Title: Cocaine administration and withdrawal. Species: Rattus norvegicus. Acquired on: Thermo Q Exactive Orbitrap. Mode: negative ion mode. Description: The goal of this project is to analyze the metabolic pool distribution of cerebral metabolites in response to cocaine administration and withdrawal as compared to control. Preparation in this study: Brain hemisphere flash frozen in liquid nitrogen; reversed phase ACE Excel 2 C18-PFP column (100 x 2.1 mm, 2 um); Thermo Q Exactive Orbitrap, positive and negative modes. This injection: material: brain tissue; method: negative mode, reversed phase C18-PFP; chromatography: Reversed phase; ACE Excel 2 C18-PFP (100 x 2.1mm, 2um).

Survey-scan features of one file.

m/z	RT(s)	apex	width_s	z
975.3	66	7.3e3	3	-
622.1	66	7.1e3	2	-
245.1	66	3.5e4	2	1
397.1	66	2.7e4	2	1
394.0	66	2.6e4	2	1
413.2	66	1.3e4	6	1
872.8	66	8.6e3	3	1
215.1	66	8.2e3	3	-
145.0	67	1.2e4	2	-
217.1	67	1.1e4	2	-
767.1	67	9.4e3	3	1
376.2	67	7.9e3	3	-
402.1	67	1.1e4	2	-
253.0	68	3.7e4	3	-
121.0	68	2.8e4	4	-
271.0	68	1.6e4	3	-
347.1	68	1.3e4	2	1
507.1	68	8.1e3	2	1
242.1	68	1.6e4	2	-
254.1	69	2.1e4	2	-
183.0	69	6.3e4	5	-
165.0	69	2.8e4	9	1
357.1	70	3.1e4	6	1
362.1	70	2.2e4	2	1
377.2	71	4.3e4	3	1
791.2	71	1.6e4	3	-
299.0	71	4.8e4	2	1
276.0	72	1.8e4	5	1
553.0	72	6.4e3	2	1
233.1	73	9.8e3	2	1
849.0	73	1.4e4	2	-
286.0	73	7.9e3	2	-
577.3	73	1.0e4	2	1
996.0	74	1.2e4	2	1
161.0	74	1.1e4	3	-
167.2	74	7.7e3	3	-
135.0	75	6.2e4	3	1
962.9	75	2.9e4	3	1
216.1	75	1.6e4	3	1
359.1	75	1.0e4	3	1
361.1	75	1.4e4	3	-
180.1	76	8.9e3	3	-
544.2	77	1.2e4	3	1
494.1	78	2.8e4	5	1
358.1	78	1.1e4	4	-
329.1	78	6.4e3	4	-
235.0	78	1.3e4	2	-
206.1	78	7.7e3	3	-
299.1	78	6.4e3	2	-
191.1	78	6.1e3	2	-
245.2	79	2.0e4	2	1
236.1	79	7.3e3	2	-
993.2	80	1.1e4	4	1
210.1	80	7.1e3	2	-
929.1	80	6.9e3	4	-
230.1	80	9.1e3	3	1
461.3	80	7.8e3	2	1
396.3	80	7.4e3	2	-
243.1	81	2.6e4	3	1
575.2	81	2.1e4	2	-
335.1	81	1.2e4	2	-
181.0	81	8.7e3	2	-
149.0	81	1.9e4	2	-
575.9	81	1.3e4	2	1
234.1	81	6.5e3	2	-
337.1	82	1.1e4	2	1
137.0	82	8.6e3	2	-
491.2	82	6.2e3	2	1
656.3	82	2.6e4	3	1
398.2	82	1.9e4	2	1
748.4	82	8.6e3	2	-
370.1	83	1.7e4	2	1
273.2	83	1.3e4	2	-
760.5	83	1.0e4	2	-
329.1	83	5.8e4	2	1
385.2	83	2.6e4	2	1
841.2	83	1.8e4	3	-
841.9	83	1.2e4	2	1
803.7	83	8.8e3	2	-
829.3	83	7.6e3	3	-
537.4	83	6.3e3	3	-
902.6	83	6.2e3	2	1
360.3	83	6.2e3	2	-
473.1	83	6.0e3	2	-
344.2	84	3.2e4	2	1
884.5	84	1.2e4	4	-
922.1	84	9.6e3	2	-
224.2	84	7.2e3	3	-
148.1	84	6.3e3	3	-
858.1	84	4.4e4	3	1
188.1	84	2.2e4	2	1
579.2	84	1.9e4	2	1
556.4	84	1.9e4	3	-
581.3	84	1.2e4	2	-
362.2	84	6.3e3	2	-
957.9	84	6.2e3	2	-
401.2	84	2.6e4	2	1
358.2	84	1.2e4	2	1
274.2	84	1.2e4	2	-
116.1	84	8.6e3	3	-
562.3	85	8.2e3	3	-
472.3	85	7.6e3	2	-
194.0	85	4.2e4	2	1
260.2	85	2.0e4	2	-
440.2	85	6.4e3	2	-
289.0	86	5.9e4	3	-
399.1	86	1.4e4	2	-
643.0	86	1.2e4	3	1
283.1	86	1.2e4	2	-
924.4	86	1.2e4	3	-
306.1	86	1.1e4	2	1
525.1	86	7.7e3	2	-
511.1	86	7.5e3	3	-
225.2	86	7.5e3	2	-
343.4	86	7.0e3	3	-
661.5	86	5.3e4	3	-
393.1	86	4.6e4	1	1
386.1	86	3.9e4	1	1
155.1	86	1.4e4	1	-
370.1	86	9.4e3	1	-
341.2	86	8.8e3	3	-
281.1	86	8.2e3	2	-
495.2	86	7.8e3	2	-
864.1	86	7.2e3	3	-
469.1	86	6.6e3	2	-
640.1	86	6.4e3	1	-
509.2	86	6.1e3	2	-
400.2	86	6.0e3	1	-
423.0	87	6.3e4	2	1
179.1	87	6.1e4	1	1
329.1	87	4.4e4	2	1
815.5	87	1.6e4	3	-
303.0	87	8.7e3	2	1
396.2	87	8.0e3	2	-
530.2	87	7.2e3	1	1
460.9	87	6.5e3	1	-
190.1	87	6.5e3	2	-
264.1	87	6.2e3	2	-
381.2	87	3.1e4	3	1
417.2	87	8.8e3	2	-
554.9	87	8.0e3	2	1
298.1	87	7.0e3	2	-
653.0	87	1.8e4	2	-
554.0	87	1.1e4	2	-
722.9	87	7.8e3	3	-
176.0	87	7.1e3	2	-
724.1	87	6.3e3	1	-
678.1	88	2.2e4	2	1
459.2	88	1.3e4	3	1
380.3	88	9.8e3	2	-
146.1	88	9.0e3	2	-
88.1	88	8.9e3	3	-
723.2	88	8.0e3	2	-
371.2	88	7.3e3	3	-
770.9	88	6.6e3	2	-
302.2	88	6.5e3	3	-
116.1	88	9.2e3	3	-
257.1	89	5.4e4	3	1
476.0	89	4.4e4	1	1
160.0	89	1.3e4	2	-
489.9	89	1.2e4	2	-
231.1	89	7.1e3	2	-
649.2	89	6.6e3	4	-
204.1	89	5.3e4	2	1
384.2	89	4.6e4	2	1
454.1	89	2.3e4	2	1
501.3	89	2.0e4	1	1
290.1	89	1.1e4	2	-
942.6	90	1.1e4	4	-
641.9	90	6.9e3	2	-
317.1	90	6.8e3	2	-
236.1	90	1.8e4	2	1
224.1	90	1.2e4	2	-
453.2	90	1.0e4	2	-
272.2	90	7.4e3	2	-
243.2	90	2.4e4	2	-
465.2	90	1.1e4	2	1
886.6	90	9.8e3	4	-
440.2	90	9.5e3	2	1
244.2	90	7.8e3	2	-
221.2	91	2.6e4	2	-
256.2	91	9.6e3	2	-
197.1	91	7.9e3	10	-
400.1	91	7.3e3	3	1
324.2	91	4.4e4	2	1
350.1	91	1.6e4	5	1
301.2	91	1.2e4	2	-
289.2	91	1.1e4	2	-
216.0	92	5.3e4	2	1
167.0	92	1.8e4	3	1
475.1	92	8.4e3	2	-
682.3	92	8.2e3	4	-
354.2	92	6.3e3	2	-
622.0	92	2.4e4	2	1
302.1	92	8.1e3	3	-
867.4	93	2.3e4	4	-
274.1	93	2.3e4	2	-
680.1	93	2.0e4	3	1
206.1	93	1.5e4	2	-
259.2	93	1.5e4	2	-
